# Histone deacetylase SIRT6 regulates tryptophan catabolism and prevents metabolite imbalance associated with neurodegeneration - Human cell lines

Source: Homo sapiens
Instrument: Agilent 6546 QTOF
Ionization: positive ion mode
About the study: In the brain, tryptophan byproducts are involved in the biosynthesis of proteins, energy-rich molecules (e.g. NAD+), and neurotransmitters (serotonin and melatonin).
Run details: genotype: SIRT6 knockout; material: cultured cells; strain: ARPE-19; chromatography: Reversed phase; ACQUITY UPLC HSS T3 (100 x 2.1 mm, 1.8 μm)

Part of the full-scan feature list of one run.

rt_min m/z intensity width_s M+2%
8.94 832.830 2.5e4 11 -
8.94 900.714 2.4e4 26 -
8.94 986.497 2.3e4 18 -
8.94 985.875 1.9e4 19 -
8.94 941.064 1.8e4 15 -
8.94 852.698 1.8e4 9 -
8.94 895.291 1.8e4 10 -
8.96 900.496 4.7e4 23 -
8.96 900.409 4.6e4 20 -
8.96 986.352 3.7e4 25 -
8.96 863.019 3.2e4 25 -
8.96 942.058 2.8e4 34 -
8.96 900.278 2.5e4 19 -
8.96 942.703 2.4e4 29 -
8.96 942.473 2.3e4 39 -
8.96 987.114 2.1e4 24 -
8.96 942.020 1.9e4 16 -
8.96 863.184 1.9e4 16 -
8.96 987.065 1.8e4 24 -
8.98 852.518 3.7e4 23 -
8.98 942.290 3.4e4 29 -
8.98 900.671 3.3e4 20 -
8.98 941.155 3.1e4 24 -
8.98 813.838 3.1e4 23 -
8.98 215.097 2.9e4 6 -
8.98 942.426 2.6e4 21 -
8.98 994.488 2.5e4 18 -
8.98 918.126 2.5e4 16 -
8.98 761.960 2.4e4 13 -
8.98 778.544 2.4e4 28 -
8.98 795.866 2.3e4 25 -
8.98 987.162 2.2e4 41 -
8.98 873.948 2.0e4 24 -
8.98 941.702 2.0e4 16 -
8.98 746.097 1.8e4 16 -
8.98 900.759 1.8e4 29 -
9.00 89.059 1.1e5 5 -
9.00 243.087 1.1e5 5 -
9.00 208.190 8.9e4 5 -
9.00 286.201 6.9e4 9 -
9.00 918.055 3.2e4 11 -
9.00 917.976 2.6e4 13 -
9.00 918.098 2.4e4 21 -
9.00 994.504 2.2e4 18 -
9.00 761.940 2.0e4 39 -
9.00 832.879 2.0e4 28 -
9.00 942.837 1.8e4 15 -
9.00 895.270 1.8e4 8 -
9.02 176.070 1.1e5 5 -
9.02 373.061 9.2e4 5 -
9.02 379.069 5.2e4 5 -
9.02 986.258 5.0e4 24 -
9.02 942.192 3.4e4 21 -
9.02 895.123 3.2e4 20 -
9.02 330.227 3.1e4 11 -
9.02 852.635 2.9e4 9 -
9.02 852.596 2.8e4 15 -
9.02 967.587 2.7e4 14 -
9.02 895.192 2.7e4 26 -
9.02 813.899 2.7e4 26 -
9.02 746.112 2.1e4 14 -
9.02 967.483 2.1e4 36 -
9.02 873.918 2.1e4 15 -
9.02 795.879 1.9e4 18 -
9.02 994.555 1.9e4 14 -
9.02 873.813 1.8e4 9 -
9.02 895.630 1.7e4 13 -
9.05 171.101 9.2e4 5 -
9.05 873.324 3.6e4 26 -
9.05 832.713 3.6e4 15 -
9.05 852.544 3.5e4 13 -
9.05 942.250 2.9e4 25 -
9.05 895.041 2.8e4 16 -
9.05 795.845 2.7e4 16 -
9.05 994.441 2.7e4 24 -
9.05 873.393 2.6e4 18 -
9.05 873.383 2.6e4 18 -
9.05 813.931 2.5e4 20 -
9.05 967.567 2.4e4 19 -
9.05 917.892 2.4e4 21 -
9.05 762.003 2.2e4 10 -
9.05 832.857 2.2e4 30 -
9.05 795.895 2.1e4 21 -
9.05 852.666 2.1e4 15 -
9.05 918.191 2.1e4 16 -
9.05 778.610 2.0e4 9 -
9.05 967.750 1.9e4 16 -
9.05 873.466 1.9e4 36 -
9.07 873.270 3.4e4 25 -
9.07 942.204 3.2e4 29 -
9.07 967.618 2.9e4 11 -
9.07 895.161 2.5e4 19 -
9.07 873.432 2.2e4 25 -
9.07 967.717 2.2e4 18 -
9.07 967.657 2.0e4 13 -
9.09 257.136 4.0e4 10 -
9.09 994.410 2.5e4 39 -
9.09 967.536 2.5e4 16 -
9.09 995.051 2.3e4 15 -
9.09 873.839 1.7e4 20 -
9.11 933.778 1.6e5 10 -
9.11 989.999 1.4e5 10 21
9.11 989.940 1.4e5 10 19
9.11 988.941 1.3e5 10 -
9.11 990.058 1.2e5 9 24
9.11 934.001 1.1e5 9 29
9.11 933.556 1.0e5 9 -
9.11 988.352 1.0e5 10 34
9.11 990.116 9.7e4 10 -
9.11 884.685 7.4e4 9 -
9.11 991.236 7.1e4 9 28
9.11 990.235 6.3e4 10 -
9.11 935.111 6.2e4 10 28
9.11 934.112 6.1e4 8 -
9.11 884.844 5.8e4 9 -
9.11 991.353 5.7e4 9 39
9.11 933.500 5.7e4 9 -
9.11 935.222 4.6e4 10 -
9.11 934.168 4.6e4 8 -
9.11 991.469 4.5e4 9 47
9.11 992.526 3.9e4 10 68
9.11 991.526 3.9e4 9 -
9.11 884.474 3.7e4 8 -
9.11 884.949 3.5e4 8 -
9.11 988.232 3.3e4 8 -
9.11 933.444 3.3e4 9 -
9.11 886.000 3.3e4 8 -
9.11 992.584 3.3e4 9 77
9.11 992.173 3.2e4 10 -
9.11 992.701 3.0e4 9 -
9.11 994.345 2.5e4 26 -
9.11 936.441 2.5e4 6 -
9.11 840.502 2.4e4 9 -
9.11 840.601 2.4e4 8 -
9.11 994.935 2.4e4 16 -
9.11 992.817 2.3e4 11 -
9.11 840.651 2.3e4 6 -
9.11 331.208 2.2e4 9 -
9.11 840.451 2.1e4 6 -
9.11 995.115 2.1e4 10 -
9.11 993.935 2.1e4 10 -
9.11 994.995 2.1e4 10 -
9.11 936.497 1.9e4 5 -
9.11 988.172 1.9e4 6 -
9.11 987.646 1.9e4 6 -
9.11 933.388 1.9e4 9 -
9.11 937.385 1.7e4 6 -
9.11 934.334 1.7e4 6 -
9.13 988.411 1.5e5 10 20
9.13 933.722 1.5e5 10 -
9.13 933.667 1.5e5 9 -
9.13 933.611 1.2e5 10 -
9.13 989.001 1.0e5 10 -
9.13 934.056 7.8e4 10 49
9.13 884.632 7.7e4 9 -
9.13 990.175 7.7e4 9 -
9.13 989.059 7.6e4 10 -
9.13 884.738 7.6e4 8 -
9.13 991.295 7.2e4 9 28
9.13 934.943 7.1e4 10 -
9.13 884.791 6.8e4 8 -
9.13 934.888 6.7e4 8 -
9.13 884.580 6.7e4 9 -
9.13 989.118 5.8e4 10 -
9.13 935.166 5.5e4 9 32
9.13 988.294 5.3e4 10 96
9.13 884.527 5.2e4 9 -
9.13 991.409 5.2e4 9 46
9.13 884.895 4.9e4 8 42
9.13 989.177 4.3e4 8 -
9.13 936.276 3.5e4 9 -
9.13 935.278 3.5e4 9 -
9.13 992.642 3.4e4 8 86
9.13 992.113 3.2e4 10 -
9.13 935.334 3.0e4 9 -
9.13 840.401 2.8e4 8 -
9.13 885.000 2.8e4 9 -
9.13 992.759 2.8e4 10 83
9.13 884.421 2.6e4 8 -
9.13 840.552 2.4e4 10 -
9.13 885.054 2.3e4 5 -
9.13 993.878 2.2e4 10 -
9.13 937.330 2.2e4 6 -
9.13 993.996 2.0e4 8 -
9.13 840.352 1.8e4 6 -
9.13 995.227 1.8e4 10 -
9.15 157.122 3.9e4 5 -
9.15 935.387 1.8e4 5 -
9.17 197.114 1.4e5 6 -
9.17 307.110 1.4e5 6 -
9.17 329.092 1.1e5 5 -
9.17 258.242 5.3e4 5 -
9.17 175.133 4.3e4 5 -
9.17 351.100 3.4e4 5 -
9.17 885.687 2.3e4 18 -
9.17 895.085 2.2e4 15 -
9.17 267.120 1.8e4 11 -
9.19 261.087 1.7e4 221 -
9.21 286.200 7.6e4 5 -
9.21 269.136 4.9e4 6 -
